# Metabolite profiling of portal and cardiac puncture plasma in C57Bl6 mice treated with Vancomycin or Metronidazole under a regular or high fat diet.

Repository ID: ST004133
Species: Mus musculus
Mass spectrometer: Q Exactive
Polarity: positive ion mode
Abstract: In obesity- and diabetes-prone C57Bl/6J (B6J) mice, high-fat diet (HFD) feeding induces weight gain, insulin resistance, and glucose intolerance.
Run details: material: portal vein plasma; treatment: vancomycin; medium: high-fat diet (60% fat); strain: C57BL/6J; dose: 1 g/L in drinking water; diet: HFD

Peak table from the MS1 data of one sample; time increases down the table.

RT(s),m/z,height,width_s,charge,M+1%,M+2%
114,127.111,3.6e5,2,-,-,-
114,320.285,2.4e5,1,-,-,-
114,331.126,2.4e5,4,-,-,-
114,200.091,2.3e5,5,-,-,-
115,105.069,1.2e6,2,-,-,-
115,166.085,8.2e5,2,-,-,-
115,79.054,5.6e5,2,-,-,-
115,149.095,4.9e5,3,-,-,-
115,233.173,4.4e5,2,-,-,-
115,101.023,3.3e5,1,-,-,-
115,257.165,2.6e5,3,-,-,-
115,347.158,2.6e5,3,-,-,-
115,177.090,2.7e6,2,1,12,-
115,255.111,2.4e6,2,-,-,-
115,414.171,2.0e6,2,1,23,-
115,432.182,1.8e6,2,-,-,-
115,257.137,8.2e5,5,-,-,-
115,303.178,5.2e5,3,-,-,-
115,422.381,5.2e5,1,-,-,-
115,261.151,4.2e5,1,-,-,-
115,210.111,3.7e5,2,-,-,-
115,209.152,3.1e5,3,-,-,-
115,330.262,3.0e5,1,-,-,-
115,233.109,3.0e5,3,-,-,-
115,145.049,2.4e5,7,-,-,-
115,413.214,2.3e5,1,-,-,-
115,137.059,1.6e6,1,-,-,-
115,258.168,1.1e6,2,-,-,-
115,408.365,7.9e5,2,-,-,-
115,708.445,5.9e5,2,1,46,-
115,731.522,4.4e5,3,-,-,-
115,215.163,3.6e5,2,-,-,-
115,336.323,3.4e5,2,-,-,-
115,152.070,2.4e5,5,-,-,-
115,463.268,2.2e5,2,-,-,-
115,234.132,1.3e6,2,-,-,-
115,294.189,1.2e6,2,-,-,-
115,380.334,1.2e6,2,1,26,-
115,386.140,1.0e6,3,1,19,-
115,394.350,8.5e5,3,1,30,-
115,193.158,5.1e5,2,-,-,-
115,645.287,4.8e5,2,1,27,-
115,366.319,4.2e5,2,-,-,-
115,363.307,3.8e5,2,-,-,-
115,352.303,3.4e5,2,-,-,-
115,143.106,3.2e5,2,-,-,-
115,377.323,2.7e5,3,-,-,-
115,229.178,2.6e5,2,-,-,-
115,371.121,2.6e5,2,-,-,-
115,183.137,2.5e5,2,-,-,-
115,458.308,2.3e5,2,-,-,-
115,583.251,2.1e5,2,-,-,-
115,299.145,2.1e5,4,-,-,-
115,185.030,2.0e5,4,-,-,-
115,344.130,1.9e5,2,-,-,-
116,615.428,3.0e6,2,1,35,-
116,389.151,2.7e6,2,1,19,10
116,301.116,2.3e6,2,1,14,-
116,755.553,2.2e6,2,1,54,13
116,76.272,2.1e6,2,-,-,-
116,333.142,1.7e6,2,1,23,-
116,244.189,1.5e6,2,1,18,-
116,668.454,1.3e6,2,1,42,-
116,289.162,1.2e6,2,1,10,-
116,559.170,1.1e6,2,1,25,-
116,76.271,1.1e6,2,-,-,-
116,220.117,1.1e6,2,-,-,-
116,279.091,9.5e5,2,-,-,-
116,784.658,9.3e5,2,1,59,-
116,173.116,8.9e5,5,-,-,-
116,342.064,8.8e5,3,1,24,-
116,700.566,8.6e5,2,1,51,-
116,738.527,8.6e5,2,1,58,-
116,280.173,8.2e5,2,-,-,-
116,424.360,7.8e5,2,-,-,-
116,253.118,7.4e5,2,-,-,-
116,139.075,7.3e5,8,-,-,-
116,203.090,7.1e5,3,-,-,-
116,76.384,6.8e5,2,-,-,-
116,211.168,6.7e5,3,-,-,-
116,247.189,6.2e5,2,-,-,-
116,242.210,6.1e5,2,-,-,-
116,263.147,5.9e5,3,-,-,-
116,205.106,5.7e5,1,-,-,-
116,783.585,5.4e5,2,-,-,-
116,756.627,5.2e5,2,-,-,-
116,782.643,5.1e5,2,1,59,-
116,198.075,5.0e5,2,-,-,-
116,344.094,3.7e5,2,-,-,-
116,345.142,3.4e5,3,-,-,-
116,76.382,3.1e5,2,-,-,-
116,417.182,3.1e5,3,-,-,-
116,410.345,2.8e5,2,-,-,-
116,716.560,2.7e5,1,-,-,-
116,734.571,2.6e5,2,-,-,-
116,346.146,2.6e5,2,-,-,-
116,375.152,2.5e5,2,-,-,-
116,496.418,2.4e5,2,-,-,-
116,300.287,2.0e5,2,-,-,-
116,482.226,1.9e5,2,-,-,-
116,80.759,1.9e5,1,-,-,-
116,306.189,1.9e5,4,-,-,-
116,154.085,1.8e5,2,-,-,-
116,214.179,2.8e6,2,1,12,-
116,226.179,1.2e6,2,-,-,-
116,181.025,1.1e6,4,-,-,-
116,370.059,1.0e6,2,1,21,-
116,361.137,9.7e5,3,1,20,-
116,198.052,9.3e5,2,-,-,-
116,462.264,9.3e5,2,-,-,-
116,302.230,6.8e5,2,-,-,-
116,438.376,6.7e5,2,-,-,-
116,347.219,6.5e5,2,-,-,-
116,256.225,6.1e5,2,-,-,-
116,287.194,5.7e5,2,-,-,-
116,452.392,4.7e5,2,-,-,-
116,673.280,3.6e5,2,-,-,-
116,256.189,3.3e5,3,-,-,-
116,274.199,3.3e5,4,-,-,-
116,175.147,3.3e5,2,-,-,-
116,482.402,3.2e5,2,-,-,-
116,132.101,2.9e5,3,-,-,-
116,358.109,2.7e5,2,-,-,-
116,270.205,2.7e5,2,-,-,-
116,216.195,2.6e5,3,-,-,-
116,190.143,2.6e5,4,-,-,-
116,197.153,2.6e5,2,-,-,-
116,766.556,2.4e5,1,-,-,-
116,212.163,2.3e5,3,-,-,-
116,171.614,2.3e5,2,-,-,-
116,249.132,2.2e5,2,-,-,-
116,528.231,2.2e5,2,-,-,-
116,359.079,2.2e5,2,-,-,-
116,215.115,2.1e5,2,-,-,-
116,433.091,2.0e5,2,-,-,-
116,183.077,2.0e5,2,-,-,-
116,416.064,2.0e5,2,-,-,-
116,496.270,2.0e5,2,-,-,-
116,377.168,1.9e5,2,-,-,-
116,360.161,1.8e5,2,-,-,-
116,682.555,1.7e5,2,-,-,-
116,247.073,1.7e5,4,-,-,-
116,167.019,1.7e5,5,-,-,-
116,232.042,4.7e5,2,-,-,-
116,172.169,4.0e5,2,-,-,-
116,219.158,2.8e5,2,-,-,-
116,115.075,2.4e5,3,-,-,-
116,531.307,2.2e5,2,-,-,-
116,247.053,1.8e5,3,-,-,-
116,246.058,1.6e6,2,-,-,-
116,71.085,9.9e5,3,-,-,-
116,288.215,6.2e5,3,-,-,-
116,216.158,3.3e5,3,-,-,-
116,242.173,3.2e5,2,-,-,-
116,200.163,2.6e5,2,-,-,-
116,111.020,2.6e5,4,-,-,-
116,172.132,1.8e5,7,-,-,-
117,163.132,1.6e6,5,1,11,-
117,158.026,1.3e6,5,1,8,-
117,141.000,4.3e5,5,-,-,-
117,258.058,4.0e5,3,-,-,-
117,131.533,3.1e5,3,-,-,-
117,107.070,2.3e5,2,-,-,-
117,208.161,2.1e5,4,-,-,-
117,198.148,1.8e5,3,-,-,-
117,287.084,1.7e5,1,-,-,-
117,332.329,3.2e5,5,-,-,-
117,646.144,2.7e5,3,-,-,-
117,130.158,1.7e5,6,-,-,-
118,207.158,1.9e6,5,-,-,-
118,304.297,5.9e5,5,-,-,-
118,131.106,3.0e5,5,-,-,-
118,196.125,2.6e5,19,-,-,-
118,73.064,1.9e5,4,-,-,-
118,728.163,1.7e5,3,-,-,-
118,682.121,1.0e6,3,1,58,35
118,231.081,2.0e5,4,-,-,-
118,170.117,1.8e5,3,-,-,-
118,83.060,8.2e5,4,-,-,-
118,286.210,7.1e5,4,1,16,-
118,261.131,3.0e5,3,-,-,-
118,230.145,2.5e5,5,-,-,-
118,131.117,1.9e5,4,-,-,-
118,275.080,1.8e5,8,-,-,-
118,232.068,5.0e5,6,-,-,-
118,269.184,4.2e5,5,1,13,19
118,283.173,3.6e5,12,-,-,-
118,105.090,3.3e5,4,-,-,-
118,262.178,3.3e5,5,-,-,-
118,224.184,3.0e5,4,-,-,-
118,189.063,2.7e5,5,-,-,-
119,140.106,4.3e5,12,-,-,-
119,182.019,2.7e5,4,-,-,-
119,240.151,1.9e5,10,-,-,-
119,261.089,1.8e5,5,-,-,-
119,232.074,2.8e6,7,1,12,-
119,244.062,1.2e6,5,1,11,-
119,87.080,4.0e5,4,-,-,-
119,145.060,3.1e5,5,-,-,-
119,231.061,2.9e5,5,-,-,-
119,231.059,2.9e5,7,-,-,-
119,461.855,2.5e5,3,-,-,-
119,463.853,2.4e5,3,-,-,-
119,495.060,1.9e5,6,-,-,-
119,250.054,1.8e5,6,-,-,-
119,645.138,1.7e5,3,-,-,-
119,113.034,1.7e5,4,-,-,-
119,300.199,6.2e5,18,-,-,-
119,206.065,1.9e5,5,-,-,-
119,130.049,1.8e5,8,-,-,-
120,79.021,5.0e5,70,-,-,-
120,94.065,1.8e5,21,-,-,-
120,274.076,1.7e6,11,-,-,-
120,713.061,1.4e6,8,1,9,77
120,338.048,1.3e6,9,-,-,-
120,711.064,1.2e6,8,1,13,-
120,340.045,1.0e6,8,-,-,-
120,446.051,9.1e5,8,-,-,-
120,217.055,7.3e5,11,-,-,-
120,336.051,7.2e5,7,-,-,-
120,174.050,7.1e5,11,-,-,-
120,717.055,6.9e5,8,1,7,45
120,448.048,5.2e5,9,-,-,-
120,342.042,4.5e5,8,-,-,-
120,177.043,3.8e5,8,-,-,-
120,179.040,3.6e5,8,-,-,-
120,442.057,3.2e5,8,-,-,-
120,287.042,2.9e5,7,-,-,-
120,393.048,2.9e5,9,-,-,-
120,552.057,1.9e5,2,-,-,-
120,133.085,1.7e5,14,-,-,-
120,444.054,7.3e5,9,-,-,-
120,709.066,5.8e5,9,-,-,-
120,276.128,2.3e5,10,-,-,-
120,503.048,2.1e5,7,-,-,-
121,499.054,6.1e5,9,-,-,-
121,497.057,4.7e5,9,-,-,-
121,501.051,4.5e5,8,-,-,-
121,285.045,4.4e5,8,-,-,-
121,391.051,3.1e5,7,-,-,-
121,283.048,3.4e5,7,-,-,-
121,123.080,2.1e6,6,-,-,-
121,350.251,1.8e5,10,-,-,-
122,256.174,4.8e5,19,-,-,-
122,460.266,3.3e5,10,-,-,-
122,167.153,1.9e5,10,-,-,-
122,344.225,2.7e5,14,-,-,-
122,143.154,2.1e5,11,-,-,-
122,232.153,1.3e6,8,1,13,-
122,102.127,7.5e5,7,-,-,-
123,86.096,4.1e5,10,-,-,-
123,139.122,1.8e5,10,-,-,-
123,171.185,2.4e5,12,-,-,-
124,387.085,2.1e5,12,-,-,-
125,369.349,1.2e6,18,1,32,-
125,130.060,4.6e5,21,-,-,-
125,85.039,2.1e5,18,-,-,-
125,370.059,1.8e5,11,-,-,-
125,184.985,1.9e5,12,-,-,-
127,240.179,1.9e5,12,-,-,-
128,74.096,1.8e6,17,-,-,-
129,250.986,3.0e5,17,-,-,-
131,624.442,2.9e5,6,1,33,-
134,225.998,8.6e5,6,1,11,9
135,333.188,5.1e5,6,1,16,-
136,144.981,5.3e5,2,-,-,-
136,146.980,2.9e5,2,-,-,-
136,158.153,1.7e5,6,-,-,-
137,371.121,4.5e5,4,-,-,-
137,372.125,2.6e6,6,1,18,5
137,389.151,3.8e5,6,1,20,-
137,417.182,2.9e5,6,-,-,-
138,380.334,3.2e5,2,1,24,-
138,336.235,2.4e5,4,-,-,-
138,253.118,1.8e5,5,-,-,-
138,641.256,1.8e5,3,1,31,-
138,313.160,2.2e5,4,-,-,-
138,205.106,6.7e5,3,1,9,-
138,291.178,6.0e5,4,1,16,-
138,248.148,3.7e5,3,-,-,-
138,489.206,2.5e5,2,1,26,-
138,366.319,2.2e5,2,-,-,-
138,227.088,2.0e5,3,-,-,-
138,315.131,1.0e6,3,1,17,-
138,256.225,6.6e5,2,1,16,-
138,344.093,2.5e5,2,-,-,-
138,172.169,2.2e5,2,-,-,-
138,611.245,1.7e5,3,1,39,-
139,173.116,1.8e6,2,1,12,-
139,155.106,1.3e6,3,1,11,-
139,261.131,3.9e5,4,-,-,-
139,167.106,3.3e5,4,-,-,-
139,95.085,3.1e5,2,-,-,-
139,258.204,3.0e5,2,-,-,-
139,386.225,2.2e5,2,-,-,-
139,391.147,2.0e5,2,-,-,-
139,540.231,2.0e5,3,-,-,-
139,152.070,1.9e5,4,-,-,-
139,211.168,1.3e6,2,1,18,-
139,273.252,1.2e6,2,1,15,-
139,193.158,1.1e6,2,1,13,-
139,559.170,9.9e5,2,1,23,8
139,175.147,5.2e5,2,1,14,-
139,137.095,5.1e5,3,-,-,-
139,197.153,4.9e5,2,-,-,-
139,190.143,4.8e5,2,-,-,-
139,386.140,4.7e5,2,1,22,-
139,179.142,4.4e5,2,-,-,-
139,105.090,3.8e5,3,-,-,-
139,259.236,3.4e5,2,-,-,-
139,185.030,3.1e5,6,-,-,-
139,250.176,2.9e5,2,-,-,-
139,73.064,2.7e5,2,-,-,-
139,394.223,2.5e5,2,-,-,-
139,358.109,2.5e5,2,-,-,-
139,109.101,2.2e5,2,-,-,-
139,161.132,2.1e5,2,-,-,-
139,377.168,2.1e5,3,-,-,-
139,360.161,2.0e5,2,-,-,-
139,278.158,1.9e5,3,-,-,-
139,375.152,1.9e5,3,-,-,-
139,166.085,6.1e5,2,-,-,-
139,131.106,5.2e5,3,-,-,-
139,217.161,4.6e5,4,1,18,-
139,87.080,4.0e5,3,-,-,-
139,645.287,2.8e5,2,1,37,-
139,466.407,2.2e5,2,-,-,-
139,287.084,2.0e5,2,-,-,-
139,191.127,2.0e5,3,-,-,-
139,300.287,1.9e5,2,-,-,-
139,119.085,1.8e5,3,-,-,-
139,496.205,1.8e5,3,-,-,-
139,153.090,1.2e6,2,1,12,-
139,246.058,1.0e6,2,1,12,-
139,200.164,5.4e5,2,-,-,-
139,211.132,1.8e5,6,-,-,-
139,345.142,1.7e5,2,-,-,-
140,279.091,1.8e6,2,1,20,-
140,363.217,8.2e5,8,1,21,-
140,224.184,6.4e5,3,-,-,-
140,438.376,5.5e5,3,1,26,-
140,189.063,4.6e5,4,-,-,-
140,346.146,4.3e5,2,-,-,-
140,452.392,3.8e5,2,1,29,-
140,263.147,2.5e5,4,-,-,-
140,114.029,2.3e5,4,-,-,-
140,289.246,2.2e5,2,-,-,-
140,218.153,1.7e5,2,-,-,-
140,333.142,3.0e6,5,1,17,-
140,253.053,1.4e6,3,1,10,-
140,232.068,1.1e6,3,-,-,-
140,370.059,8.9e5,2,1,12,-
140,230.174,7.1e5,2,1,20,-
140,212.163,6.6e5,2,1,12,-
140,145.060,4.2e5,3,-,-,-
140,182.019,3.9e5,3,-,-,-
140,252.215,1.8e5,3,-,-,-
140,149.026,4.3e5,7,-,-,-
140,159.101,4.0e5,4,-,-,-
140,276.128,3.9e5,4,-,-,-
140,319.126,1.8e5,5,-,-,-
141,424.360,6.2e5,4,1,29,-
141,113.034,3.0e5,4,-,-,-
141,200.042,2.2e5,4,-,-,-
141,139.075,6.9e5,3,-,-,-
141,249.031,3.7e5,3,-,-,-
141,186.148,2.6e5,12,-,-,-
141,210.111,2.1e5,4,-,-,-
141,387.122,2.1e5,3,-,-,-
141,325.038,2.0e5,4,-,-,-
142,342.064,1.7e6,4,1,14,-
142,242.173,4.5e5,4,-,-,-
142,242.210,6.2e5,4,-,-,-
142,191.106,5.9e5,3,1,14,-
142,410.345,2.9e5,5,1,31,-
142,286.210,2.8e5,21,-,-,-
142,396.329,2.5e5,4,-,-,-
142,198.148,4.2e5,4,1,16,-
142,361.137,1.4e6,11,1,21,-
142,174.050,1.4e6,8,1,7,-
142,203.076,9.1e5,7,1,7,-
142,216.158,7.1e5,6,-,-,-
142,302.230,6.3e5,5,1,17,-
142,102.091,4.1e5,4,-,-,-
143,128.045,5.4e5,8,-,-,-
143,212.091,3.2e5,7,-,-,-
144,217.055,1.5e6,8,-,-,-
144,172.132,1.3e6,6,1,10,-
144,171.050,2.7e5,8,-,-,-
144,171.148,1.8e6,5,1,9,-
145,144.981,2.1e5,2,-,-,-
145,288.215,9.2e5,5,1,19,-
145,184.132,4.2e5,7,1,12,-
145,202.143,4.1e5,10,-,-,-
146,287.185,1.8e5,12,-,-,-
146,137.070,3.1e5,5,-,-,-
147,150.058,1.7e5,6,-,-,-
148,223.987,3.8e5,59,-,-,-
148,426.318,3.1e5,7,-,-,-
148,683.127,3.0e5,7,-,-,-
